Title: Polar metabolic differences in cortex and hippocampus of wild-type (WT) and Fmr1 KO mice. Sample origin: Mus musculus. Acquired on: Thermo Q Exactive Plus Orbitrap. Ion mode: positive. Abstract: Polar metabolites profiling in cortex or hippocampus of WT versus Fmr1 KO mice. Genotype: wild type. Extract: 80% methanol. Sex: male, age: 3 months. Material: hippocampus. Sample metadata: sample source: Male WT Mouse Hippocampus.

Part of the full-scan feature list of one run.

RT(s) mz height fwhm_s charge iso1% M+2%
388 245.077 7.7e4 14 - - -
388 262.069 7.0e4 16 - - -
388 198.124 6.0e4 12 - - -
389 830.033 5.3e5 20 - - -
389 217.155 4.5e5 23 - - -
389 126.055 4.3e5 29 - - -
389 267.059 3.2e5 17 - - -
389 829.765 2.2e5 19 - - -
389 830.367 1.6e5 12 - - -
389 957.575 1.3e5 29 - - -
389 120.090 7.3e4 29 - - -
389 109.101 6.5e4 17 - - -
391 889.034 2.2e5 16 - - -
391 194.048 2.0e5 40 - - -
391 216.123 8.5e4 17 - - -
391 88.040 7.9e4 39 - - -
391 159.157 6.3e4 23 - - -
391 157.134 6.0e4 10 - - -
392 160.108 6.1e5 16 1 9 -
392 176.128 3.0e5 23 - - -
392 257.074 2.6e5 16 - - -
392 273.048 1.3e5 17 - - -
392 155.082 1.1e5 22 - - -
392 348.069 1.1e5 36 - - -
392 212.084 1.1e5 53 - - -
392 112.100 8.1e4 25 - - -
392 83.050 6.8e4 12 - - -
392 229.118 4.7e4 16 - - -
394 830.099 3.4e5 29 - - -
394 260.053 2.3e5 20 - - -
394 957.499 1.9e5 12 - - -
394 270.145 1.3e5 46 - - -
394 808.145 8.8e4 19 - - -
394 156.158 7.2e4 20 - - -
395 124.087 5.4e5 45 - - -
395 158.045 4.7e5 23 - - -
395 786.164 3.9e5 35 1 39 -
395 778.406 2.7e5 35 - - -
395 197.053 1.9e5 17 - - -
395 957.652 1.5e5 17 - - -
395 205.090 1.5e5 35 - - -
395 691.807 1.1e5 28 - - -
395 439.101 6.5e4 23 - - -
397 127.050 2.2e5 22 - - -
397 457.111 1.9e5 32 - - -
397 941.082 1.4e5 14 - - -
397 162.050 1.4e5 13 - - -
397 188.054 1.3e5 14 - - -
397 691.919 1.2e5 14 - - -
397 133.061 1.0e5 30 - - -
397 120.090 7.6e4 19 - - -
397 90.055 7.2e4 26 - - -
398 114.111 3.0e5 33 - - -
398 118.083 1.8e5 14 - - -
398 227.114 1.6e5 30 - - -
398 217.118 1.5e5 32 - - -
398 212.087 9.1e4 12 - - -
398 143.118 8.0e4 9 - - -
400 175.071 6.0e5 23 - - -
400 941.183 2.5e5 4 - - -
400 240.109 1.8e5 27 - - -
400 153.041 1.2e5 17 - - -
400 257.124 1.1e5 29 - - -
400 893.935 7.6e4 12 - - -
400 213.160 6.1e4 35 - - -
400 123.081 6.0e4 10 - - -
400 219.174 5.4e4 16 - - -
401 119.086 5.2e5 40 - - -
401 155.010 1.4e5 16 - - -
402 189.073 6.7e5 19 - - -
402 889.249 2.4e5 33 - - -
402 192.123 1.1e5 25 - - -
404 116.066 7.0e5 7 - - -
404 90.092 4.7e5 23 - - -
404 194.102 3.9e5 22 - - -
404 215.139 3.2e5 29 - - -
404 116.065 2.7e5 6 - - -
404 166.086 2.7e5 29 - - -
404 214.099 1.2e5 64 - - -
404 156.102 9.1e4 16 - - -
404 114.128 7.1e4 35 - - -
405 183.186 1.2e5 10 - - -
405 113.060 1.1e5 40 - - -
405 126.092 1.1e5 30 - - -
407 323.058 1.7e5 22 - - -
407 153.054 1.4e5 19 - - -
407 280.162 1.0e5 38 - - -
408 135.030 1.3e5 17 - - -
408 235.080 9.2e4 26 - - -
410 112.112 6.9e4 46 - - -
411 940.782 4.7e5 6 - - -
411 589.172 2.6e5 16 - - -
411 118.123 1.8e5 30 - - -
411 327.158 1.7e5 22 - - -
411 160.035 1.5e5 12 - - -
411 139.015 1.4e5 16 - - -
411 211.105 1.3e5 13 - - -
411 220.071 7.3e4 12 - - -
413 215.154 5.0e5 13 - - -
413 940.982 3.1e5 16 - - -
413 855.346 2.3e5 17 - - -
413 689.200 2.0e5 16 - - -
413 219.134 2.0e5 20 - - -
413 158.092 1.7e5 17 - - -
413 174.149 9.0e4 17 - - -
414 115.123 5.7e5 214 - - -
414 104.107 4.1e5 10 - - -
414 941.083 4.0e5 14 - - -
414 116.058 3.3e5 6 - - -
414 242.150 2.8e5 20 - - -
414 116.079 2.5e5 13 - - -
414 163.053 2.2e5 13 - - -
414 457.190 2.0e5 24 - - -
414 290.159 1.7e5 35 - - -
414 116.084 1.7e5 10 - - -
414 126.103 8.1e4 20 - - -
415 116.057 2.5e5 16 - - -
415 947.915 1.8e5 12 - - -
415 746.633 1.6e5 13 - - -
415 855.437 1.5e5 26 - - -
415 814.053 1.5e5 14 - - -
415 116.031 1.1e5 14 - - -
417 96.081 3.6e5 220 - - -
417 810.132 3.2e5 30 - - -
417 855.527 2.2e5 13 - - -
417 98.097 2.1e5 68 - - -
417 778.216 1.2e5 12 - - -
417 109.076 1.2e5 29 - - -
417 324.052 1.1e5 20 - - -
417 235.128 8.6e4 14 - - -
418 226.045 5.5e5 16 - - -
418 688.893 4.5e5 16 - - -
418 746.467 3.6e5 14 - - -
418 940.882 3.3e5 11 2 63 -
418 137.060 1.5e5 11 - - -
418 191.147 1.2e5 16 - - -
418 98.060 1.2e5 35 - - -
420 746.550 2.2e5 7 - - -
420 855.804 1.9e5 14 - - -
420 374.239 1.5e5 24 - - -
420 115.050 1.4e5 9 - - -
420 165.050 9.6e4 9 - - -
421 247.165 5.9e5 22 - - -
421 219.097 1.7e5 13 - - -
421 115.087 1.6e5 13 - - -
421 811.132 1.3e5 29 - - -
421 139.050 1.1e5 13 - - -
423 134.081 7.6e5 29 - - -
423 162.132 6.1e5 20 - - -
423 95.050 6.0e5 19 - - -
423 118.065 4.9e5 14 - - -
423 689.354 2.1e5 14 - - -
423 243.095 1.9e5 20 - - -
423 889.103 1.7e5 19 - - -
423 948.025 1.6e5 11 - - -
423 201.123 1.6e5 13 - - -
423 204.063 1.4e5 9 - - -
424 144.065 7.4e5 19 - - -
424 250.051 7.0e5 53 - - -
424 100.076 6.0e5 22 - - -
424 330.073 1.6e5 37 - - -
424 92.058 1.2e5 20 - - -
425 689.048 6.7e5 10 - - -
425 121.065 2.3e5 22 - - -
425 128.071 1.9e5 23 - - -
427 162.127 6.5e5 23 - - -
427 162.099 6.3e5 19 - - -
427 162.089 5.1e5 23 - - -
427 778.093 4.8e5 22 - - -
427 148.122 3.9e5 22 - - -
427 175.058 3.8e5 16 - - -
427 151.096 1.8e5 108 - - -
427 213.094 1.2e5 13 - - -
428 369.213 3.4e5 32 - - -
428 830.032 3.2e5 30 - - -
428 814.236 2.7e5 10 - - -
428 350.101 2.6e5 20 - - -
428 407.110 1.6e5 14 - - -
428 333.168 9.3e4 14 - - -
430 246.145 3.6e5 20 - - -
430 778.405 2.4e5 14 - - -
430 778.279 2.2e5 23 - - -
431 778.343 5.2e5 10 - - -
431 746.132 1.5e5 13 - - -
431 200.184 1.3e5 121 - - -
431 398.130 1.2e5 16 - - -
433 830.099 4.0e5 17 - - -
433 184.081 2.2e5 144 - - -
433 276.066 2.1e5 13 - - -
434 100.112 7.1e5 105 - - -
434 162.047 5.1e5 13 - - -
434 689.276 4.7e5 13 - - -
434 197.090 4.0e5 19 - - -
434 829.966 3.7e5 23 - - -
434 183.186 2.8e5 13 - - -
434 323.217 2.4e5 11 - - -
434 243.185 2.0e5 10 - - -
434 153.041 1.4e5 16 - - -
436 162.123 6.4e5 22 - - -
436 778.155 2.5e5 17 - - -
